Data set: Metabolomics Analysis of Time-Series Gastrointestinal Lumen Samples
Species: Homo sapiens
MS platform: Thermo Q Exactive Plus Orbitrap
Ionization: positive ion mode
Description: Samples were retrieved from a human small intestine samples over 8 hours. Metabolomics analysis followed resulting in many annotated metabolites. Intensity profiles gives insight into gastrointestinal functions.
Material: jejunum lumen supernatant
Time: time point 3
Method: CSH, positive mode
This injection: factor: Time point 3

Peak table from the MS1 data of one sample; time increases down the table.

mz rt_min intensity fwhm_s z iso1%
724.4910 6.75 1.2e5 4 - -
183.1945 6.75 1.0e5 2 - -
131.1633 6.76 7.0e5 3 - -
217.1055 6.76 2.4e5 26 - -
198.1963 6.76 1.2e5 5 - -
197.1681 6.76 1.0e5 5 - -
679.4331 6.77 1.8e5 4 - -
602.5503 6.77 1.4e5 4 - -
214.0309 6.79 5.6e5 5 - -
214.1467 6.79 6.5e5 5 1 13
239.2255 6.79 2.3e5 25 - -
151.0971 6.79 2.0e5 11 - -
227.2073 6.79 1.4e5 5 - -
214.0645 6.81 1.8e5 9 - -
835.6684 6.82 2.2e5 3 1 46
196.1620 6.82 1.8e5 7 - -
158.0353 6.82 1.1e5 15 - -
172.1338 6.82 1.0e5 3 - -
258.1507 6.83 1.7e5 15 - -
214.0679 6.83 1.6e5 7 - -
809.6532 6.84 1.8e5 4 - -
787.6719 6.86 8.0e5 6 1 63
135.1020 6.86 6.3e5 24 - -
944.7430 6.86 2.1e5 9 - -
196.1809 6.86 1.8e5 15 - -
125.9867 6.86 1.0e5 8 - -
186.2224 6.87 1.5e5 14 - -
214.1170 6.87 1.4e5 7 - -
589.5325 6.89 2.1e5 5 - -
492.4405 6.89 1.2e5 4 - -
163.1126 6.89 1.1e5 4 - -
591.5564 6.89 1.0e5 3 - -
575.5170 6.89 5.9e5 5 - -
137.1272 6.89 2.6e5 4 - -
572.4381 6.89 1.2e5 5 - -
548.2728 6.89 1.1e5 2 - -
144.1317 6.89 1.0e5 4 - -
137.1237 6.90 4.2e5 5 - -
562.5216 6.90 2.6e5 5 1 57
137.3746 6.90 1.7e5 4 - -
196.1594 6.90 1.6e5 5 - -
137.3778 6.90 1.2e5 4 - -
205.1232 6.90 1.1e5 4 - -
604.5685 6.91 6.7e5 5 1 46
214.1061 6.91 4.1e5 27 - -
149.0603 6.91 2.7e5 4 - -
590.5536 6.91 2.4e5 5 - -
1083.9327 6.91 1.8e5 5 1 77
159.0272 6.91 1.4e5 11 - -
147.0809 6.91 1.2e5 4 - -
214.1490 6.92 7.2e5 6 - -
571.4385 6.92 3.2e5 7 - -
943.7400 6.92 3.1e5 8 - -
356.9107 6.92 3.0e5 182 - -
342.8700 6.92 1.3e5 2 - -
160.0149 6.92 1.3e5 2 - -
478.8455 6.93 1.3e5 4 - -
131.1633 6.95 7.0e5 2 - -
214.1447 6.96 5.7e5 3 - -
214.0335 6.97 7.1e5 15 - -
591.4980 6.97 5.5e5 4 1 46
214.0644 6.97 1.8e5 6 - -
214.1512 6.98 3.2e5 5 - -
227.2074 6.99 1.0e5 6 - -
638.5196 7.00 2.7e5 4 1 51
140.9971 7.00 1.1e5 7 - -
758.2250 7.00 6.1e5 5 - -
617.5899 7.00 3.9e5 5 - -
760.2237 7.00 3.3e5 4 1 52
158.0353 7.00 1.2e5 10 - -
214.0610 7.01 1.3e5 6 - -
1012.8231 7.01 1.2e5 4 1 66
645.6214 7.01 1.0e5 3 - -
759.2255 7.02 4.0e5 5 - -
196.1805 7.02 1.6e5 9 - -
196.2215 7.02 1.0e5 5 - -
214.1482 7.04 6.9e5 7 1 11
214.0298 7.04 4.9e5 4 - -
198.1965 7.05 1.2e5 3 - -
666.8381 7.05 1.0e5 4 - -
158.0199 7.06 1.2e5 5 - -
294.2441 7.06 1.2e5 9 - -
131.1632 7.07 7.8e5 2 - -
596.5997 7.07 2.3e5 5 1 39
196.1184 7.07 1.0e5 3 - -
643.5298 7.08 1.6e5 4 1 29
196.1808 7.08 1.6e5 5 - -
626.3510 7.08 1.0e5 4 - -
643.5853 7.09 1.4e5 3 - -
592.5259 7.09 1.2e5 5 - -
197.1682 7.09 1.1e5 23 - -
593.6194 7.09 1.0e5 4 - -
565.5885 7.10 4.5e5 5 1 47
594.5842 7.11 5.1e5 5 1 49
570.5438 7.11 1.9e5 5 1 60
350.2554 7.11 1.5e5 12 - -
214.1447 7.11 4.8e5 2 - -
196.1598 7.11 1.7e5 17 - -
620.5997 7.11 1.7e5 5 - -
196.1205 7.11 1.2e5 14 - -
283.2645 7.12 1.8e5 5 - -
159.0272 7.12 1.4e5 37 - -
576.5735 7.14 1.7e5 5 - -
397.3805 7.14 1.1e5 4 - -
214.0344 7.15 6.5e5 7 - -
158.0351 7.15 1.2e5 2 - -
214.1095 7.18 2.9e5 71 - -
343.3332 7.18 1.8e5 36 - -
463.4500 7.19 7.4e5 5 1 30
214.0318 7.19 6.9e5 4 - -
214.0679 7.19 2.5e5 7 - -
668.5981 7.20 4.8e5 5 1 39
801.6878 7.20 4.8e5 5 1 43
642.5821 7.20 4.4e5 5 1 48
646.6157 7.20 2.6e5 4 1 44
620.5999 7.20 2.6e5 5 1 41
927.7298 7.20 2.5e5 6 1 77
297.2632 7.20 1.6e5 4 - -
469.3309 7.20 1.2e5 3 - -
922.7724 7.20 1.0e5 5 - -
122.0969 7.21 1.0e5 5 - -
135.1021 7.21 6.9e5 7 - -
354.8959 7.21 1.2e5 11 - -
196.1805 7.22 1.6e5 14 - -
196.1214 7.22 1.1e5 5 - -
466.8868 7.23 2.0e5 20 - -
214.9577 7.23 1.8e5 9 - -
213.2285 7.23 1.7e5 19 - -
158.0197 7.24 1.1e5 6 - -
195.1865 7.24 1.3e5 4 - -
228.1970 7.26 1.0e5 5 - -
699.2586 7.27 1.6e5 3 - -
180.1026 7.27 1.5e5 13 - -
334.2365 7.27 1.3e5 9 - -
321.2608 7.27 1.2e5 2 - -
588.8219 7.27 1.1e5 2 - -
805.5526 7.27 1.0e5 7 - -
698.2573 7.27 2.1e5 4 - -
700.2560 7.28 1.2e5 2 - -
142.9967 7.30 2.7e5 41 - -
692.8371 7.30 1.2e5 3 - -
868.6877 7.30 1.4e5 4 1 74
243.9426 7.30 1.4e5 3 - -
214.1061 7.31 4.1e5 14 - -
237.0768 7.31 1.5e5 8 - -
198.1963 7.31 1.3e5 5 - -
215.1059 7.31 1.2e5 5 - -
196.1809 7.32 1.8e5 10 - -
160.0321 7.32 1.0e5 3 - -
666.5691 7.33 1.9e5 5 1 59
808.6667 7.33 1.2e5 3 - -
214.0339 7.33 7.3e5 13 - -
638.6582 7.33 2.1e5 6 - -
214.1130 7.33 1.8e5 12 - -
214.1162 7.33 1.3e5 9 - -
178.1234 7.34 1.0e5 3 - -
369.3525 7.34 1.0e5 4 - -
167.1549 7.35 1.3e5 15 - -
196.1198 7.35 1.1e5 4 - -
593.6003 7.36 4.8e5 5 1 34
615.5824 7.36 3.5e5 4 - -
671.5248 7.36 2.7e5 5 1 51
529.4636 7.36 2.5e5 5 1 50
680.7053 7.36 1.8e5 4 1 44
694.6006 7.36 1.8e5 4 - -
694.7209 7.36 1.7e5 4 - -
214.1093 7.37 3.7e5 2 - -
214.0644 7.37 1.7e5 13 - -
214.1201 7.37 1.2e5 3 - -
142.0043 7.38 3.8e5 18 - -
352.2474 7.38 1.1e5 4 - -
214.1497 7.39 6.8e5 4 - -
139.1235 7.39 6.4e5 5 - -
414.8697 7.39 1.3e5 7 - -
210.0591 7.40 1.4e5 2 - -
187.1270 7.41 1.2e5 3 - -
667.5302 7.42 1.6e5 5 1 63
214.1466 7.43 7.2e5 5 - -
158.0354 7.43 1.2e5 12 - -
422.8832 7.44 1.6e5 4 - -
196.1804 7.44 1.6e5 7 - -
852.6922 7.44 1.2e5 3 - -
608.6001 7.45 1.7e5 5 1 27
656.5982 7.45 1.6e5 4 - -
383.3647 7.45 1.4e5 2 - -
630.5824 7.46 3.4e5 5 1 55
196.1620 7.46 1.4e5 18 - -
214.9574 7.46 1.6e5 11 - -
304.2622 7.46 1.5e5 7 - -
196.2198 7.46 1.1e5 8 - -
142.9967 7.47 2.4e5 4 - -
197.1682 7.48 1.1e5 19 - -
214.0714 7.51 3.1e5 5 - -
158.0199 7.51 1.2e5 6 - -
815.7036 7.52 5.5e5 6 1 60
214.1508 7.52 4.5e5 4 - -
142.0043 7.52 3.8e5 10 - -
837.6852 7.52 1.4e5 3 - -
214.0363 7.52 5.0e5 11 - -
214.0678 7.52 1.8e5 9 - -
